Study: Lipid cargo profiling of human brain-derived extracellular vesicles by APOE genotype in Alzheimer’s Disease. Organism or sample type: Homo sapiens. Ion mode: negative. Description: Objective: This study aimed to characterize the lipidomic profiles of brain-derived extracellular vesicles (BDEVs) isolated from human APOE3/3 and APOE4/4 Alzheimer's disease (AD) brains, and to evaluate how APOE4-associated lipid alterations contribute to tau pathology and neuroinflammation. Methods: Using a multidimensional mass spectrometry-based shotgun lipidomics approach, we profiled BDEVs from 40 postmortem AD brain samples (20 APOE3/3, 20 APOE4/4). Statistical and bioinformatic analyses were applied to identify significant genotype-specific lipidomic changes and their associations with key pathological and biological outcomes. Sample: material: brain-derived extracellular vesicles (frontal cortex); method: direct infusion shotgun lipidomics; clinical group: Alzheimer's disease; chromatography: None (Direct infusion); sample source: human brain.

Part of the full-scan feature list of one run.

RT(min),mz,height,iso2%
0.03,659.553,1.2e5,-
0.03,734.264,9.7e4,-
0.03,786.569,7.9e4,-
0.03,745.506,7.5e4,-
0.03,709.374,5.0e4,-
0.03,736.407,4.8e4,-
0.03,834.490,4.1e4,-
0.04,740.503,1.1e5,-
0.04,852.508,8.1e4,-
0.04,821.520,7.7e4,-
0.04,656.578,7.2e4,-
0.04,669.298,7.0e4,-
0.04,808.515,6.1e4,-
0.04,863.642,6.1e4,-
0.04,747.482,5.6e4,-
0.04,754.541,4.3e4,-
0.04,744.523,3.1e4,-
0.05,763.555,1.1e5,-
0.05,693.473,9.3e4,-
0.05,696.609,8.7e4,-
0.05,657.525,8.3e4,-
0.05,684.609,8.2e4,-
0.05,685.593,7.7e4,-
0.05,759.540,7.5e4,-
0.05,674.487,6.6e4,-
0.05,832.517,6.5e4,-
0.05,865.505,6.3e4,-
0.05,775.535,6.0e4,-
0.05,830.552,5.6e4,-
0.05,771.520,5.0e4,-
0.05,795.599,4.8e4,-
0.05,710.625,4.4e4,-
0.05,849.664,4.3e4,-
0.05,761.495,3.7e4,-
0.06,825.581,8.1e4,-
0.06,699.499,8.1e4,-
0.06,865.582,6.1e4,-
0.06,914.507,4.6e4,-
0.06,811.571,4.4e4,-
0.07,653.303,1.1e5,-
0.07,750.504,8.6e4,-
0.07,804.519,8.4e4,-
0.07,801.551,8.0e4,-
0.07,759.521,6.4e4,-
0.07,809.520,6.1e4,-
0.07,699.983,6.0e4,-
0.07,784.509,5.8e4,-
0.07,594.380,5.5e4,-
0.07,680.513,5.5e4,-
0.07,800.503,3.6e4,-
0.08,834.566,1.1e5,-
0.08,738.542,6.8e4,-
0.08,842.551,6.5e4,-
0.08,819.538,5.3e4,-
0.08,606.380,4.8e4,-
0.08,844.609,4.4e4,-
0.08,751.530,4.1e4,-
0.09,673.483,1.2e5,-
0.09,636.353,7.0e4,-
0.09,680.577,6.4e4,-
0.09,741.507,5.2e4,-
0.09,780.571,4.2e4,-
0.10,837.586,1.0e5,-
0.10,792.556,9.2e4,-
0.10,778.541,4.9e4,-
0.10,674.369,4.0e4,-
0.10,798.566,3.8e4,-
0.10,608.322,3.7e4,-
0.10,659.540,6.5e4,-
0.10,846.661,5.0e4,-
0.13,803.566,7.4e4,-
0.13,859.535,5.6e4,-
0.13,808.530,4.0e4,-
0.16,591.370,6.1e4,-
0.16,670.464,5.5e4,-
0.16,573.467,5.3e4,-
0.20,573.486,5.9e4,-
0.20,742.864,5.5e4,-
0.20,602.368,4.4e4,-
0.21,776.866,6.0e4,-
0.21,886.927,5.7e4,-
0.22,862.638,7.7e4,-
0.22,696.609,7.0e4,-
0.22,570.881,6.4e4,-
0.22,568.972,6.2e4,-
0.22,601.068,5.6e4,-
0.22,871.953,5.2e4,-
0.23,802.608,6.5e4,-
0.23,759.521,5.9e4,-
0.24,649.045,6.2e4,-
0.24,637.301,6.0e4,-
0.24,609.306,5.7e4,-
0.24,711.481,5.7e4,-
0.24,663.061,5.6e4,-
0.24,689.463,4.9e4,-
0.25,607.364,7.1e4,-
0.25,734.958,6.5e4,-
0.25,761.554,5.7e4,-
0.25,631.421,5.6e4,-
0.25,572.877,5.4e4,-
0.25,872.677,4.8e4,-
0.26,677.955,6.3e4,-
0.27,615.084,6.4e4,-
0.27,807.527,6.4e4,-
0.27,780.520,6.1e4,-
0.27,942.811,5.9e4,-
0.27,578.317,5.7e4,-
0.27,576.361,5.7e4,-
0.27,556.865,5.5e4,-
0.27,647.048,5.5e4,-
0.27,586.893,4.9e4,-
0.28,573.379,8.3e4,-
0.28,971.772,8.2e4,-
0.28,587.318,7.7e4,-
0.28,659.949,7.5e4,-
0.28,958.773,6.5e4,-
0.28,775.571,6.3e4,-
0.28,591.420,6.0e4,-
0.28,641.352,5.3e4,-
0.28,835.629,4.7e4,-
0.28,564.962,4.5e4,-
0.28,552.932,4.3e4,-
0.29,748.991,8.1e4,-
0.29,602.521,5.3e4,-
0.29,886.944,5.2e4,-
0.29,882.516,5.0e4,-
0.30,629.099,4.6e4,-
0.30,790.961,6.0e4,-
0.31,744.939,4.7e4,-
0.32,635.359,7.3e4,-
0.32,683.006,5.8e4,-
0.32,589.462,5.7e4,-
0.32,672.883,5.5e4,-
0.32,588.312,5.4e4,-
0.33,792.556,6.6e4,-
0.33,691.531,5.6e4,-
0.33,821.520,4.6e4,-
0.34,591.312,6.9e4,-
0.34,684.609,6.7e4,-
0.34,823.536,5.8e4,-
0.34,634.403,5.7e4,-
0.34,932.526,5.1e4,-
0.34,697.022,4.3e4,-
0.35,746.545,7.1e4,-
0.35,749.998,6.1e4,-
0.35,607.307,5.8e4,-
0.35,803.566,4.8e4,-
0.36,606.985,6.5e4,-
0.37,776.867,7.8e4,-
0.37,617.406,6.7e4,-
0.37,937.945,6.1e4,-
0.37,573.467,4.6e4,-
0.37,556.319,6.2e4,-
0.37,636.353,5.7e4,-
0.37,858.931,5.5e4,-
0.37,750.503,4.5e4,-
0.39,637.301,5.9e4,-
0.39,986.920,5.6e4,-
0.39,820.487,5.3e4,-
0.39,822.933,5.2e4,-
0.40,673.397,9.0e4,-
0.40,768.516,7.9e4,-
0.40,736.990,7.9e4,-
0.40,780.535,6.9e4,-
0.40,840.535,6.6e4,-
0.40,886.945,6.5e4,-
0.40,859.666,5.6e4,-
0.41,840.576,1.0e5,-
0.41,759.540,6.5e4,-
0.41,619.417,6.2e4,-
0.41,807.525,4.9e4,-
0.42,739.511,8.7e4,-
0.42,657.525,7.2e4,-
0.42,915.843,5.6e4,-
0.42,875.661,4.7e4,-
0.43,774.967,9.4e4,-
0.43,572.982,7.3e4,-
0.43,559.451,6.3e4,-
0.43,879.610,5.4e4,-
0.43,607.364,5.1e4,-
0.43,737.957,4.9e4,-
0.44,646.960,6.8e4,-
0.44,723.481,6.6e4,-
0.44,728.944,6.1e4,-
0.44,659.406,5.9e4,-
0.44,841.582,5.6e4,-
0.44,794.604,8.1e4,-
0.44,887.614,6.1e4,-
0.44,596.358,5.8e4,-
0.44,904.889,5.8e4,-
0.44,659.540,5.7e4,-
0.44,910.943,5.6e4,-
0.44,927.940,5.3e4,-
0.45,970.881,6.5e4,-
0.45,609.457,5.7e4,-
0.48,573.379,7.2e4,-
0.48,858.931,7.0e4,-
0.48,748.991,5.8e4,-
0.48,617.405,5.1e4,-
0.49,901.548,7.9e4,-
0.49,728.563,7.6e4,-
0.49,618.362,7.5e4,-
0.49,659.949,7.4e4,-
0.49,607.306,7.3e4,-
0.49,713.998,7.0e4,-
0.49,706.943,5.6e4,-
0.50,778.941,5.2e4,-
0.51,777.949,6.7e4,-
0.51,832.517,6.0e4,-
0.51,613.397,5.8e4,-
0.51,683.006,5.6e4,-
0.51,786.890,5.2e4,-
0.51,733.522,8.4e4,-
0.51,576.361,8.2e4,-
0.51,711.481,7.7e4,-
0.51,862.557,6.6e4,-
0.51,702.519,6.2e4,-
0.51,806.956,6.0e4,-
0.51,801.551,5.9e4,-
0.51,564.377,5.7e4,-
0.51,606.985,5.4e4,-
0.51,591.312,5.1e4,-
0.51,743.545,5.0e4,-
0.52,845.569,6.4e4,-
0.53,680.959,5.4e4,-
0.54,573.301,1.0e5,-
0.54,609.457,6.6e4,-
0.54,559.451,6.6e4,-
0.54,744.939,6.2e4,-
0.54,736.507,6.0e4,-
0.55,705.413,7.8e4,-
0.55,564.961,7.0e4,-
0.55,870.853,5.9e4,-
0.56,886.927,7.4e4,-
0.56,856.934,7.3e4,-
0.56,737.957,7.1e4,-
0.56,573.467,6.5e4,-
0.56,858.779,6.4e4,-
0.56,605.973,6.1e4,-
0.56,587.502,5.7e4,-
0.57,920.927,1.2e5,-
0.57,722.837,1.0e5,-
0.57,595.442,8.7e4,-
0.57,689.417,8.2e4,-
0.57,796.563,8.1e4,-
0.57,749.535,8.0e4,-
0.57,659.949,8.0e4,-
0.57,858.950,8.0e4,-
0.57,724.970,8.0e4,-
0.57,754.961,7.6e4,-
0.57,709.946,7.4e4,-
0.57,600.881,7.4e4,-
0.57,829.636,6.5e4,-
0.57,750.504,6.5e4,-
0.57,825.582,6.1e4,-
0.60,574.960,6.5e4,-
0.60,744.939,6.3e4,-
0.61,563.337,1.1e5,-
0.61,740.502,9.7e4,-
0.61,886.944,9.6e4,-
0.61,824.946,6.7e4,-
0.61,728.562,6.2e4,-
0.62,661.447,8.9e4,-
0.62,677.443,7.5e4,-
0.63,908.644,8.9e4,-
0.63,792.556,8.5e4,-
0.63,719.453,7.7e4,-
0.63,573.292,7.7e4,-
0.63,801.551,7.4e4,-
0.63,591.369,6.9e4,-
0.63,915.844,6.8e4,-
0.63,840.535,5.8e4,-
0.63,788.947,5.7e4,-
0.64,607.327,1.2e5,-
0.64,975.786,9.9e4,-
0.64,787.589,9.3e4,-
0.64,635.359,9.2e4,-
0.64,837.586,7.8e4,-
0.64,581.426,7.6e4,-
0.64,728.943,7.1e4,-
0.64,775.571,7.0e4,-
0.64,584.896,6.4e4,-
0.64,634.403,6.3e4,-
0.64,557.462,5.3e4,-
0.64,575.446,8.7e4,-
0.64,631.509,8.1e4,-
0.64,833.521,7.6e4,-
0.64,611.400,7.4e4,-
0.64,698.288,7.3e4,-
0.64,575.338,6.9e4,-
0.64,862.556,6.6e4,-
0.64,701.534,6.2e4,-
0.64,649.045,6.0e4,-
0.65,593.311,1.1e5,-
0.65,605.384,1.1e5,-
0.65,756.959,1.0e5,-
0.65,718.514,1.0e5,-
0.65,688.952,1.0e5,-
0.65,746.515,1.0e5,-
0.65,586.440,9.8e4,-
0.65,609.306,9.7e4,-
0.65,780.535,8.8e4,-
0.65,704.947,8.3e4,-
0.65,819.952,8.1e4,-
0.65,822.531,8.1e4,-
0.65,600.881,7.8e4,-
0.65,663.411,7.5e4,-
0.65,589.462,7.4e4,-
0.65,904.889,6.9e4,-
0.65,588.496,6.6e4,-
0.65,559.278,6.1e4,-
0.65,954.932,6.0e4,-
0.65,763.513,5.7e4,-
0.66,708.439,1.1e5,-
0.66,591.420,9.6e4,-
0.66,976.933,6.1e4,-
0.67,579.295,7.4e4,-
0.67,827.522,7.1e4,-
0.67,700.875,6.9e4,-
0.67,853.582,6.7e4,-
0.67,910.942,6.1e4,-
0.67,572.877,5.8e4,-
0.68,840.577,1.2e5,-
0.68,702.518,9.2e4,-
0.68,786.816,8.4e4,-
0.68,856.934,8.2e4,-
0.68,556.988,7.9e4,-
0.68,753.960,7.2e4,-
0.68,564.377,7.2e4,-
0.68,670.464,7.0e4,-
0.68,829.636,5.9e4,-
0.69,849.850,1.1e5,-
0.69,613.397,8.3e4,-
0.69,659.406,7.8e4,-
0.69,722.515,7.7e4,-
0.69,696.609,7.0e4,-
0.69,794.605,6.0e4,-
0.69,685.593,6.0e4,-
0.69,734.473,5.9e4,-
0.69,705.490,5.8e4,-
0.70,749.484,1.1e5,-
0.70,824.947,8.9e4,-
0.70,745.506,7.9e4,-
0.70,793.537,7.8e4,-
0.70,749.534,7.4e4,-
0.70,622.979,7.3e4,-
0.70,564.962,6.4e4,-
0.70,601.500,6.0e4,-
0.70,808.515,4.9e4,-
0.71,713.476,9.1e4,-
0.71,976.789,6.4e4,-
0.71,575.950,6.2e4,-
0.71,738.543,6.1e4,-
0.71,864.655,4.7e4,-
0.71,736.990,1.1e5,-
0.71,786.891,8.0e4,-
0.71,842.594,7.0e4,-
0.71,599.382,6.8e4,-
0.71,553.971,6.1e4,-
0.73,572.356,8.3e4,-
0.73,646.959,7.7e4,-
0.73,777.949,7.4e4,-
0.73,689.417,6.1e4,-
0.75,937.944,7.9e4,-
0.75,675.943,7.5e4,-
0.75,852.888,5.8e4,-
0.76,908.928,6.8e4,-
0.76,856.952,6.1e4,-
0.76,706.943,5.7e4,-
0.76,870.853,5.4e4,-
0.78,868.840,7.4e4,-
0.78,970.880,7.0e4,-
0.78,573.292,6.5e4,-
0.78,559.278,5.7e4,-
0.78,942.931,1.1e5,-
0.78,840.576,1.0e5,-
0.78,655.444,1.0e5,-
0.78,583.369,1.0e5,-
0.78,927.940,9.5e4,-
0.78,619.385,9.3e4,-
0.78,723.481,8.7e4,-
0.78,736.488,8.5e4,-
0.78,677.442,8.0e4,-
0.78,777.565,8.0e4,-
0.78,630.562,7.4e4,-
0.78,602.367,7.4e4,-
0.78,693.473,7.3e4,-
0.78,822.933,7.3e4,-
0.78,858.779,7.3e4,-
0.78,719.453,7.0e4,-
0.78,974.835,6.5e4,-
0.78,893.938,6.1e4,-
0.78,985.832,6.0e4,-
0.78,954.931,5.6e4,-
0.78,722.515,5.5e4,-
0.78,840.958,5.2e4,-
0.79,842.594,9.6e4,-
0.79,862.638,7.1e4,-
0.79,728.562,6.8e4,-
0.79,559.451,5.8e4,-
